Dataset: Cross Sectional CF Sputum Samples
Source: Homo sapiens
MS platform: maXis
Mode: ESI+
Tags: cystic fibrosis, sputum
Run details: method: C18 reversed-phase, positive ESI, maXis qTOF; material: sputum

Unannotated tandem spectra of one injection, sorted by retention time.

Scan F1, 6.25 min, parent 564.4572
| m/z | rel. int. |
|---|---|
| 564.456 | 100 |
| 270.263 | 68 |
| 321.194 | 33 |
| 271.263 | 17 |
| 546.451 | 15 |
| 322.201 | 8 |
| 221.095 | 8 |
| 265.125 | 7 |
| 89.039 | 7 |
| 307.188 | 6 |
| 89.088 | 5 |
| 60.066 | 5 |
| 175.089 | 5 |
| 84.992 | 5 |
| 133.040 | 5 |
| 88.036 | 5 |
| 222.099 | 5 |
| 203.082 | 5 |
| 236.785 | 4 |
| 280.105 | 4 |
| 128.019 | 4 |
| 340.283 | 4 |
| 57.977 | 4 |
| 99.010 | 4 |
| 133.878 | 4 |
| 323.190 | 4 |
| 383.253 | 4 |
| 123.089 | 4 |
| 184.044 | 4 |
| 390.341 | 4 |
| 271.308 | 4 |
| 319.309 | 4 |
| 200.000 | 4 |
| 193.032 | 4 |
| 209.058 | 4 |
| 262.226 | 4 |

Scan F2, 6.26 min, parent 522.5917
| m/z | rel. int. |
|---|---|
| 522.592 | 100 |
| 184.048 | 20 |
| 270.260 | 8 |
| 233.133 | 8 |
| 341.293 | 7 |
| 271.262 | 5 |
| 104.071 | 5 |
| 270.301 | 5 |
| 339.281 | 5 |
| 217.132 | 3 |
| 111.080 | 3 |
| 520.579 | 3 |
| 516.244 | 3 |
| 418.917 | 3 |
| 499.747 | 3 |
| 340.073 | 3 |
| 421.182 | 3 |
| 296.139 | 3 |
| 225.212 | 3 |
| 124.967 | 3 |
| 205.232 | 3 |
| 413.276 | 3 |
| 88.004 | 3 |
| 62.090 | 3 |
| 191.078 | 3 |
| 199.011 | 3 |
| 228.029 | 3 |
| 239.934 | 3 |
| 416.794 | 3 |
| 521.070 | 3 |
| 270.728 | 2 |
| 289.269 | 2 |
| 340.268 | 2 |
| 372.268 | 2 |
| 397.197 | 2 |
| 413.244 | 2 |

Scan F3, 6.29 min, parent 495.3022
| m/z | rel. int. |
|---|---|
| 341.293 | 100 |
| 320.316 | 54 |
| 154.981 | 52 |
| 321.322 | 30 |
| 338.328 | 28 |
| 342.298 | 25 |
| 98.950 | 24 |
| 339.337 | 21 |
| 184.049 | 19 |
| 493.338 | 15 |
| 474.337 | 13 |
| 242.726 | 12 |
| 477.299 | 12 |
| 492.336 | 11 |
| 85.063 | 11 |
| 172.994 | 10 |
| 475.320 | 10 |
| 435.292 | 10 |
| 343.295 | 10 |
| 144.042 | 10 |
| 177.085 | 10 |
| 373.227 | 10 |
| 322.334 | 10 |
| 109.094 | 9 |
| 136.972 | 9 |
| 153.137 | 9 |
| 169.136 | 9 |
| 183.143 | 9 |
| 227.243 | 9 |
| 117.918 | 9 |
| 140.040 | 9 |
| 165.137 | 9 |
| 110.072 | 9 |
| 335.182 | 9 |
| 358.169 | 9 |
| 468.447 | 9 |

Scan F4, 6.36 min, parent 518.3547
| m/z | rel. int. |
|---|---|
| 154.985 | 100 |
| 346.337 | 98 |
| 347.336 | 96 |
| 344.301 | 76 |
| 342.296 | 69 |
| 444.315 | 61 |
| 365.344 | 58 |
| 364.347 | 42 |
| 343.299 | 41 |
| 270.297 | 39 |
| 173.040 | 35 |
| 346.381 | 33 |
| 174.004 | 32 |
| 175.003 | 32 |
| 258.175 | 32 |
| 173.006 | 31 |
| 305.257 | 31 |
| 348.350 | 31 |
| 105.038 | 30 |
| 134.074 | 29 |
| 141.048 | 29 |
| 150.084 | 29 |
| 226.201 | 29 |
| 135.049 | 28 |
| 194.172 | 28 |
| 104.079 | 27 |
| 121.074 | 27 |
| 129.101 | 27 |
| 329.326 | 27 |
| 341.296 | 27 |
| 270.267 | 26 |
| 313.270 | 26 |
| 318.202 | 26 |
| 140.037 | 25 |
| 188.054 | 25 |
| 307.174 | 25 |

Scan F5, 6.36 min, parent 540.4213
| m/z | rel. int. |
|---|---|
| 270.263 | 100 |
| 540.416 | 39 |
| 271.263 | 23 |
| 155.080 | 20 |
| 169.061 | 19 |
| 197.060 | 16 |
| 282.267 | 15 |
| 88.036 | 13 |
| 266.270 | 12 |
| 184.052 | 12 |
| 87.043 | 9 |
| 143.037 | 8 |
| 285.279 | 8 |
| 98.058 | 8 |
| 170.064 | 8 |
| 147.036 | 7 |
| 316.304 | 7 |
| 133.065 | 7 |
| 86.058 | 7 |
| 178.977 | 7 |
| 103.057 | 7 |
| 98.948 | 6 |
| 151.043 | 6 |
| 240.069 | 6 |
| 272.317 | 6 |
| 398.351 | 6 |
| 408.280 | 6 |
| 137.069 | 6 |
| 365.285 | 6 |
| 379.273 | 6 |
| 176.975 | 6 |
| 252.246 | 6 |
| 355.312 | 6 |
| 538.475 | 6 |
| 284.278 | 6 |
| 108.992 | 6 |

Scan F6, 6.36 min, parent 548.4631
| m/z | rel. int. |
|---|---|
| 270.263 | 100 |
| 548.461 | 81 |
| 219.155 | 46 |
| 271.266 | 26 |
| 88.037 | 14 |
| 288.274 | 13 |
| 220.154 | 12 |
| 119.054 | 9 |
| 305.195 | 9 |
| 272.267 | 7 |
| 202.241 | 7 |
| 184.049 | 6 |
| 252.075 | 6 |
| 257.865 | 6 |
| 120.059 | 6 |
| 125.069 | 6 |
| 73.939 | 5 |
| 104.076 | 5 |
| 110.116 | 5 |
| 167.095 | 5 |
| 192.932 | 5 |
| 134.039 | 5 |
| 203.117 | 5 |
| 259.152 | 5 |
| 61.040 | 5 |
| 228.960 | 5 |
| 275.093 | 5 |
| 303.177 | 5 |
| 421.190 | 5 |
| 207.976 | 5 |
| 492.391 | 4 |
| 246.248 | 4 |
| 350.182 | 4 |
| 493.425 | 4 |
| 528.329 | 4 |
| 203.085 | 4 |

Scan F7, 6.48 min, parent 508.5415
| m/z | rel. int. |
|---|---|
| 508.541 | 100 |
| 505.318 | 11 |
| 109.073 | 10 |
| 506.562 | 9 |
| 450.461 | 8 |
| 256.252 | 7 |
| 229.144 | 7 |
| 256.285 | 7 |
| 205.084 | 7 |
| 135.086 | 6 |
| 147.072 | 6 |
| 252.922 | 6 |
| 155.045 | 6 |
| 144.056 | 6 |
| 189.149 | 6 |
| 284.287 | 6 |
| 148.086 | 6 |
| 285.285 | 6 |
| 298.292 | 6 |
| 219.155 | 6 |
| 271.249 | 6 |
| 342.987 | 6 |
| 358.723 | 5 |
| 369.327 | 5 |
| 86.058 | 5 |
| 140.035 | 5 |
| 251.104 | 5 |
| 447.370 | 5 |
| 492.512 | 5 |
| 247.041 | 5 |
| 406.274 | 5 |
| 426.211 | 5 |
| 446.339 | 5 |
| 468.679 | 5 |
| 103.091 | 5 |
| 438.213 | 5 |

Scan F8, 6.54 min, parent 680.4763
| m/z | rel. int. |
|---|---|
| 184.050 | 100 |
| 551.323 | 95 |
| 495.262 | 71 |
| 607.387 | 69 |
| 678.471 | 45 |
| 608.389 | 34 |
| 677.474 | 34 |
| 663.452 | 28 |
| 308.134 | 28 |
| 496.258 | 26 |
| 552.326 | 24 |
| 290.128 | 23 |
| 494.482 | 19 |
| 288.107 | 16 |
| 104.081 | 16 |
| 240.217 | 15 |
| 440.194 | 13 |
| 101.026 | 13 |
| 554.335 | 13 |
| 665.451 | 13 |
| 609.399 | 12 |
| 138.070 | 12 |
| 280.141 | 12 |
| 373.204 | 11 |
| 127.045 | 11 |
| 186.058 | 11 |
| 543.070 | 11 |
| 353.260 | 11 |
| 374.203 | 11 |
| 348.146 | 10 |
| 261.087 | 10 |
| 140.040 | 10 |
| 279.154 | 10 |
| 167.923 | 10 |
| 621.436 | 10 |
| 137.100 | 9 |

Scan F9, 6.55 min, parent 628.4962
| m/z | rel. int. |
|---|---|
| 133.058 | 100 |
| 177.088 | 65 |
| 89.022 | 35 |
| 221.116 | 27 |
| 415.246 | 26 |
| 416.258 | 19 |
| 265.147 | 18 |
| 178.091 | 15 |
| 169.069 | 14 |
| 337.256 | 14 |
| 327.190 | 13 |
| 626.560 | 13 |
| 626.411 | 12 |
| 162.988 | 12 |
| 340.345 | 12 |
| 111.088 | 11 |
| 211.130 | 11 |
| 299.209 | 11 |
| 177.115 | 11 |
| 222.067 | 11 |
| 377.170 | 11 |
| 87.009 | 11 |
| 227.081 | 11 |
| 298.322 | 11 |
| 217.064 | 11 |
| 415.307 | 10 |
| 184.055 | 10 |
| 483.251 | 10 |
| 149.104 | 10 |
| 269.242 | 10 |
| 359.024 | 10 |
| 239.131 | 10 |
| 309.170 | 10 |
| 85.063 | 10 |
| 209.061 | 10 |
| 489.327 | 10 |

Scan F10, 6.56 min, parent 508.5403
| m/z | rel. int. |
|---|---|
| 508.540 | 100 |
| 256.246 | 13 |
| 257.251 | 10 |
| 242.264 | 7 |
| 167.069 | 6 |
| 191.926 | 6 |
| 353.362 | 6 |
| 380.130 | 6 |
| 269.115 | 5 |
| 334.338 | 5 |
| 401.316 | 5 |
| 342.302 | 5 |
| 321.009 | 5 |
| 284.278 | 5 |
| 492.534 | 5 |
| 476.085 | 5 |
| 221.016 | 5 |
| 111.042 | 5 |
| 254.277 | 5 |
| 194.979 | 5 |
| 338.225 | 5 |
| 331.871 | 4 |
| 88.038 | 4 |
| 270.302 | 4 |
| 153.034 | 4 |
| 199.098 | 4 |
| 116.034 | 4 |
| 109.067 | 4 |
| 267.100 | 4 |
| 480.236 | 4 |
| 163.122 | 4 |
| 257.039 | 4 |
| 393.115 | 4 |
| 270.146 | 4 |
| 452.476 | 4 |
| 343.864 | 4 |

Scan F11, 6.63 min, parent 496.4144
| m/z | rel. int. |
|---|---|
| 494.560 | 100 |
| 133.057 | 16 |
| 322.333 | 9 |
| 89.021 | 6 |
| 283.161 | 5 |

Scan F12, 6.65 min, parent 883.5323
| m/z | rel. int. |
|---|---|
| 553.252 | 100 |
| 554.254 | 24 |
| 184.050 | 15 |
| 555.257 | 11 |

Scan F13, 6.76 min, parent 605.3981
| m/z | rel. int. |
|---|---|
| 605.400 | 100 |
| 225.055 | 50 |
| 545.375 | 20 |
| 433.245 | 19 |
| 493.272 | 18 |
| 546.368 | 16 |
| 494.280 | 12 |
| 226.057 | 12 |
| 207.044 | 11 |
| 495.282 | 11 |
| 109.067 | 10 |
| 381.138 | 10 |
| 544.517 | 9 |
| 603.434 | 8 |
| 123.086 | 8 |
| 134.037 | 8 |
| 104.072 | 8 |
| 151.051 | 8 |
| 332.157 | 8 |
| 163.043 | 8 |
| 175.112 | 8 |
| 584.276 | 8 |
| 325.274 | 7 |
| 405.284 | 7 |
| 163.089 | 7 |
| 298.264 | 7 |
| 365.128 | 7 |
| 424.472 | 7 |
| 497.399 | 7 |
| 177.115 | 7 |
| 153.189 | 7 |
| 208.053 | 7 |
| 397.288 | 7 |
| 170.131 | 7 |
| 184.050 | 7 |
| 197.061 | 7 |

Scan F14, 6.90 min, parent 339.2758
| m/z | rel. int. |
|---|---|
| 296.137 | 100 |
| 97.066 | 64 |
| 200.075 | 62 |
| 320.134 | 61 |
| 95.046 | 56 |
| 282.108 | 56 |
| 236.081 | 54 |
| 311.205 | 53 |
| 297.142 | 48 |
| 308.835 | 48 |
| 255.121 | 47 |
| 337.183 | 47 |
| 212.215 | 45 |
| 279.107 | 45 |
| 258.019 | 42 |
| 256.103 | 40 |
| 160.011 | 39 |
| 223.063 | 36 |
| 296.362 | 35 |
| 224.110 | 31 |
| 196.110 | 25 |
| 215.080 | 23 |
| 254.128 | 23 |

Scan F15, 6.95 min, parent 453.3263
| m/z | rel. int. |
|---|---|
| 187.014 | 100 |
| 228.215 | 47 |
| 200.182 | 29 |
| 188.016 | 24 |
| 453.324 | 21 |
| 119.052 | 18 |
| 131.059 | 16 |
| 190.917 | 16 |
| 227.093 | 16 |
| 277.254 | 16 |
| 95.898 | 16 |
| 100.958 | 15 |
| 228.255 | 15 |
| 154.990 | 15 |
| 448.991 | 15 |
| 199.194 | 15 |
| 99.047 | 15 |
| 214.232 | 15 |
| 256.246 | 15 |
| 210.934 | 14 |
| 245.092 | 14 |
| 197.905 | 14 |
| 343.846 | 14 |
| 257.252 | 14 |
| 206.028 | 13 |
| 307.310 | 13 |
| 420.273 | 13 |
| 151.121 | 13 |
| 327.360 | 13 |
| 248.992 | 13 |
| 204.063 | 13 |
| 451.496 | 13 |
| 55.944 | 12 |
| 242.258 | 12 |
| 451.462 | 12 |
| 309.062 | 12 |

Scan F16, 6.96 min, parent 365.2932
| m/z | rel. int. |
|---|---|
| 148.996 | 100 |
| 365.290 | 90 |
| 264.116 | 88 |
| 149.107 | 78 |
| 116.034 | 74 |
| 207.054 | 68 |
| 225.099 | 68 |
| 203.153 | 64 |
| 183.167 | 63 |
| 345.328 | 63 |
| 148.084 | 62 |
| 292.286 | 59 |
| 110.031 | 57 |
| 145.077 | 57 |
| 320.312 | 56 |
| 125.154 | 54 |
| 213.085 | 54 |
| 208.955 | 52 |
| 285.283 | 52 |
| 190.080 | 51 |
| 349.008 | 49 |
| 105.036 | 47 |
| 183.087 | 43 |
| 135.024 | 42 |
| 149.997 | 41 |
| 349.034 | 41 |
| 153.044 | 40 |
| 362.188 | 38 |

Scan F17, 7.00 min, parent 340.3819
| m/z | rel. int. |
|---|---|
| 340.381 | 100 |
| 324.312 | 13 |
| 296.307 | 11 |
| 210.011 | 9 |
| 123.087 | 9 |
| 228.095 | 9 |
| 184.051 | 8 |
| 78.906 | 8 |
| 306.311 | 8 |
| 120.880 | 8 |
| 324.345 | 8 |
| 173.069 | 7 |
| 255.102 | 7 |
| 122.061 | 6 |
| 135.049 | 6 |
| 256.250 | 6 |
| 297.280 | 6 |
| 211.041 | 6 |
| 271.147 | 6 |
| 124.086 | 6 |
| 264.006 | 6 |
| 281.287 | 6 |
| 296.129 | 5 |
| 297.147 | 5 |
| 214.073 | 5 |
| 142.097 | 5 |
| 286.288 | 5 |
| 293.259 | 5 |
| 249.133 | 5 |
| 264.281 | 4 |
| 299.099 | 4 |
| 179.068 | 4 |
| 189.056 | 4 |
| 240.079 | 4 |

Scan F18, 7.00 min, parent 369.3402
| m/z | rel. int. |
|---|---|
| 161.105 | 100 |
| 147.088 | 89 |
| 149.136 | 79 |
| 105.047 | 68 |
| 119.058 | 68 |
| 313.169 | 62 |
| 107.049 | 61 |
| 133.076 | 58 |
| 131.059 | 51 |
| 93.035 | 50 |
| 277.691 | 50 |
| 135.090 | 49 |
| 91.019 | 48 |
| 143.130 | 48 |
| 204.160 | 47 |
| 313.207 | 47 |
| 349.877 | 47 |
| 161.125 | 46 |
| 244.097 | 46 |
| 109.081 | 45 |
| 149.102 | 44 |
| 95.050 | 43 |
| 123.087 | 43 |
| 215.162 | 43 |
| 98.068 | 42 |
| 159.084 | 41 |
| 259.231 | 41 |
| 267.262 | 41 |
| 148.089 | 41 |
| 187.098 | 39 |
| 220.196 | 38 |
| 303.794 | 37 |
| 310.143 | 37 |
| 288.131 | 36 |
| 173.106 | 34 |
| 192.163 | 33 |

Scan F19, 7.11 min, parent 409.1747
| m/z | rel. int. |
|---|---|
| 204.065 | 100 |
| 116.020 | 77 |
| 172.090 | 59 |
| 89.003 | 24 |
| 128.114 | 23 |
| 174.088 | 20 |
| 205.066 | 18 |
| 148.997 | 16 |
| 294.117 | 15 |
| 196.158 | 15 |
| 237.115 | 14 |
| 98.948 | 14 |
| 112.964 | 14 |
| 82.035 | 13 |
| 169.002 | 13 |
| 287.102 | 13 |
| 108.072 | 12 |
| 173.091 | 12 |
| 114.006 | 12 |
| 296.300 | 12 |
| 100.914 | 11 |
| 407.292 | 11 |
| 62.016 | 11 |
| 117.866 | 11 |
| 170.082 | 11 |
| 118.017 | 11 |
| 106.029 | 10 |
| 196.180 | 10 |
| 84.077 | 10 |
| 380.874 | 10 |
| 92.019 | 10 |
| 162.017 | 10 |
| 191.153 | 10 |
| 241.201 | 10 |
| 298.295 | 10 |
| 90.042 | 10 |

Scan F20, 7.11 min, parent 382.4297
| m/z | rel. int. |
|---|---|
| 382.430 | 100 |
| 287.105 | 10 |
| 246.853 | 8 |
| 237.112 | 7 |
| 227.057 | 7 |
| 186.199 | 7 |
| 193.040 | 6 |
| 305.087 | 6 |
| 322.307 | 6 |
| 184.869 | 6 |
| 88.042 | 6 |
| 352.122 | 6 |
| 380.354 | 6 |
| 256.243 | 6 |
| 324.316 | 5 |
| 91.017 | 5 |
| 211.133 | 5 |
| 270.306 | 5 |
| 282.114 | 5 |
| 67.023 | 5 |
| 214.226 | 5 |
| 282.175 | 5 |
| 159.099 | 5 |
| 322.171 | 5 |
| 267.145 | 4 |
| 368.327 | 4 |
| 257.709 | 4 |
| 380.141 | 4 |
| 149.065 | 3 |

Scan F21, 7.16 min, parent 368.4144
| m/z | rel. int. |
|---|---|
| 368.413 | 100 |
| 175.128 | 8 |
| 189.088 | 8 |
| 213.093 | 7 |
| 112.044 | 7 |
| 173.076 | 7 |
| 233.203 | 6 |
| 109.065 | 6 |
| 119.051 | 6 |
| 131.063 | 6 |
| 172.139 | 6 |
| 135.086 | 6 |
| 125.024 | 6 |
| 282.308 | 6 |
| 238.144 | 6 |
| 106.039 | 5 |
| 322.211 | 5 |
| 281.040 | 5 |
| 338.338 | 5 |
| 144.116 | 5 |
| 91.018 | 5 |
| 176.050 | 5 |
| 298.247 | 5 |
| 191.155 | 5 |
| 134.074 | 5 |
| 197.077 | 5 |
| 187.125 | 4 |
| 257.246 | 4 |
| 121.067 | 4 |
| 183.170 | 4 |
| 165.150 | 4 |
| 253.906 | 4 |
| 236.228 | 4 |
| 324.314 | 4 |
| 226.114 | 3 |
| 219.187 | 3 |

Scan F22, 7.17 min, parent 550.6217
| m/z | rel. int. |
|---|---|
| 550.623 | 100 |
| 264.255 | 13 |
| 508.542 | 11 |
| 506.565 | 9 |
| 487.719 | 8 |
| 215.048 | 7 |
| 270.268 | 7 |
| 326.126 | 7 |
| 271.294 | 7 |
| 295.182 | 6 |
| 299.336 | 6 |
| 407.296 | 6 |
| 237.118 | 6 |
| 270.304 | 6 |
| 155.084 | 6 |
| 263.867 | 6 |
| 283.254 | 6 |
| 168.994 | 6 |
| 357.830 | 6 |
| 437.239 | 5 |
| 102.023 | 5 |
| 341.905 | 5 |
| 107.063 | 5 |
| 133.056 | 5 |
| 438.241 | 5 |
| 529.540 | 5 |
| 548.085 | 5 |
| 184.048 | 5 |
| 282.270 | 5 |
| 510.548 | 5 |
| 214.235 | 5 |
| 263.263 | 5 |
| 272.304 | 5 |
| 301.210 | 5 |
| 374.399 | 5 |
| 470.402 | 5 |

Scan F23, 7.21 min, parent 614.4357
| m/z | rel. int. |
|---|---|
| 614.437 | 100 |
| 502.308 | 24 |
| 204.110 | 10 |
| 205.118 | 9 |
| 428.235 | 9 |
| 174.104 | 8 |
| 221.058 | 8 |
| 175.110 | 8 |
| 181.141 | 7 |
| 372.095 | 7 |
| 198.949 | 7 |
| 452.151 | 7 |
| 193.054 | 7 |
| 461.823 | 7 |
| 480.494 | 6 |
| 149.065 | 6 |
| 481.509 | 6 |
| 91.021 | 6 |
| 286.143 | 6 |
| 87.011 | 6 |
| 197.097 | 6 |
| 284.996 | 6 |
| 281.084 | 6 |
| 303.035 | 6 |
| 355.063 | 6 |
| 133.056 | 6 |
| 298.927 | 6 |
| 239.186 | 6 |
| 104.071 | 6 |
| 133.072 | 6 |
| 193.129 | 6 |
| 312.279 | 6 |
| 347.097 | 5 |
| 213.055 | 5 |
| 249.123 | 5 |
| 277.204 | 5 |

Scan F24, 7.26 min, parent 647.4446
| m/z | rel. int. |
|---|---|
| 647.444 | 100 |
| 644.294 | 35 |
| 645.293 | 23 |
| 509.451 | 23 |
| 535.312 | 18 |
| 284.277 | 9 |
| 253.053 | 9 |
| 229.053 | 9 |
| 301.193 | 9 |
| 103.020 | 9 |
| 175.018 | 9 |
| 522.587 | 8 |
| 153.024 | 8 |
| 537.321 | 8 |
| 536.323 | 7 |
| 643.285 | 7 |
| 645.510 | 7 |
| 97.028 | 7 |
| 283.301 | 7 |
| 121.074 | 7 |
| 645.463 | 7 |
| 282.265 | 7 |
| 339.234 | 7 |
| 302.284 | 7 |
| 342.858 | 7 |
| 246.141 | 6 |
| 441.284 | 6 |
| 139.044 | 6 |
| 163.081 | 6 |
| 289.150 | 6 |
| 359.144 | 6 |
| 123.086 | 6 |
| 167.056 | 6 |
| 211.037 | 6 |
| 235.047 | 6 |
| 284.192 | 6 |

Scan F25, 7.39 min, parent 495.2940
| m/z | rel. int. |
|---|---|
| 495.293 | 100 |
| 270.262 | 8 |
| 242.267 | 6 |
| 270.303 | 5 |
| 307.123 | 4 |
| 268.278 | 4 |
| 362.179 | 3 |
| 252.239 | 3 |
| 256.240 | 3 |
| 184.051 | 3 |
| 492.957 | 3 |
| 219.120 | 3 |
| 492.882 | 3 |
| 304.917 | 3 |
| 452.201 | 3 |
| 339.919 | 3 |
| 215.106 | 3 |
| 475.328 | 3 |
| 488.778 | 3 |
| 268.316 | 3 |
| 271.072 | 3 |
| 140.115 | 3 |
| 195.129 | 2 |
| 221.205 | 2 |
| 251.183 | 2 |
| 267.259 | 2 |
| 374.838 | 2 |
| 493.456 | 2 |
| 85.063 | 2 |
| 162.998 | 2 |
| 240.254 | 2 |
| 271.295 | 2 |
| 439.412 | 2 |
| 452.362 | 2 |
| 108.998 | 2 |

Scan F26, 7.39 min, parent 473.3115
| m/z | rel. int. |
|---|---|
| 361.180 | 100 |
| 305.119 | 72 |
| 249.051 | 30 |
| 362.186 | 19 |
| 418.247 | 15 |
| 306.122 | 14 |
| 417.248 | 9 |
| 291.104 | 7 |
| 361.238 | 7 |
| 250.053 | 7 |
| 268.968 | 6 |
| 134.971 | 6 |
| 471.331 | 6 |
| 251.026 | 6 |
| 173.896 | 6 |
| 432.344 | 6 |
| 307.124 | 5 |
| 235.030 | 5 |
| 384.670 | 5 |
| 361.824 | 5 |
| 361.114 | 5 |
| 134.950 | 5 |
| 149.119 | 5 |
| 305.174 | 5 |
| 153.026 | 5 |
| 306.161 | 5 |
| 417.294 | 5 |
| 227.042 | 4 |
| 258.223 | 4 |
| 465.453 | 4 |
| 201.100 | 4 |
| 364.160 | 4 |
| 376.175 | 4 |
| 257.192 | 4 |
| 305.042 | 4 |
| 359.687 | 4 |

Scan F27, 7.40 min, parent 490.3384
| m/z | rel. int. |
|---|---|
| 361.181 | 100 |
| 417.248 | 35 |
| 305.117 | 31 |
| 362.185 | 23 |
| 418.249 | 13 |
| 249.051 | 11 |
| 306.118 | 9 |
| 473.317 | 7 |
| 264.253 | 6 |
| 474.310 | 6 |
| 305.167 | 6 |
| 421.196 | 5 |
| 173.014 | 5 |
| 362.255 | 4 |

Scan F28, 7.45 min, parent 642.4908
| m/z | rel. int. |
|---|---|
| 253.053 | 100 |
| 213.057 | 81 |
| 163.046 | 34 |
| 309.121 | 20 |
| 167.048 | 19 |
| 181.028 | 19 |
| 209.059 | 19 |
| 254.054 | 18 |
| 208.046 | 18 |
| 235.038 | 17 |
| 181.062 | 16 |
| 211.037 | 16 |
| 207.047 | 13 |
| 537.520 | 13 |
| 339.280 | 13 |
| 623.528 | 13 |
| 225.065 | 12 |
| 182.084 | 12 |
| 209.086 | 12 |
| 214.062 | 12 |
| 296.324 | 11 |
| 147.086 | 11 |
| 191.045 | 11 |
| 165.032 | 11 |
| 228.906 | 11 |
| 263.115 | 11 |
| 421.206 | 11 |
| 274.029 | 11 |
| 197.066 | 10 |
| 359.287 | 10 |
| 135.068 | 10 |
| 169.069 | 10 |
| 139.046 | 10 |
| 237.109 | 10 |
| 351.157 | 10 |
| 236.044 | 10 |

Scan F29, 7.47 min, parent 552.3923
| m/z | rel. int. |
|---|---|
| 550.625 | 100 |
| 144.048 | 15 |
| 133.055 | 14 |
| 177.089 | 14 |
| 550.578 | 12 |
| 134.060 | 11 |
| 550.514 | 11 |
| 509.550 | 9 |
| 155.078 | 9 |
| 550.460 | 9 |
| 232.109 | 9 |
| 210.097 | 9 |
| 199.105 | 8 |
| 97.062 | 8 |
| 156.082 | 8 |
| 188.079 | 8 |
| 124.050 | 8 |
| 308.253 | 8 |
| 371.233 | 7 |
| 141.921 | 7 |
| 105.000 | 7 |
| 314.222 | 7 |
| 262.117 | 7 |
| 221.115 | 7 |
| 507.233 | 7 |
| 112.088 | 7 |
| 141.134 | 7 |
| 265.248 | 7 |
| 495.477 | 7 |
| 250.237 | 6 |
| 276.176 | 6 |
| 305.154 | 6 |
| 353.202 | 6 |
| 513.714 | 6 |
| 212.212 | 6 |
| 175.073 | 6 |

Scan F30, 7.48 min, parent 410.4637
| m/z | rel. int. |
|---|---|
| 410.463 | 100 |
| 98.948 | 5 |
| 186.202 | 4 |
| 215.243 | 4 |
| 254.169 | 4 |
| 214.232 | 4 |
| 345.004 | 4 |
| 251.309 | 4 |
| 303.063 | 4 |
| 107.055 | 4 |
| 254.883 | 3 |
| 332.027 | 3 |
| 162.993 | 3 |
| 208.771 | 3 |
| 328.133 | 3 |
| 347.760 | 3 |
| 191.026 | 3 |
| 226.931 | 3 |
| 368.301 | 3 |
| 240.103 | 3 |
| 242.172 | 3 |
| 271.259 | 3 |
| 140.113 | 3 |
| 187.199 | 2 |
| 263.189 | 2 |
| 320.287 | 2 |
| 389.799 | 2 |
| 242.261 | 2 |
| 401.002 | 2 |
| 171.058 | 2 |
| 271.144 | 2 |
| 367.393 | 2 |
| 321.152 | 2 |
| 327.716 | 2 |
| 282.877 | 2 |
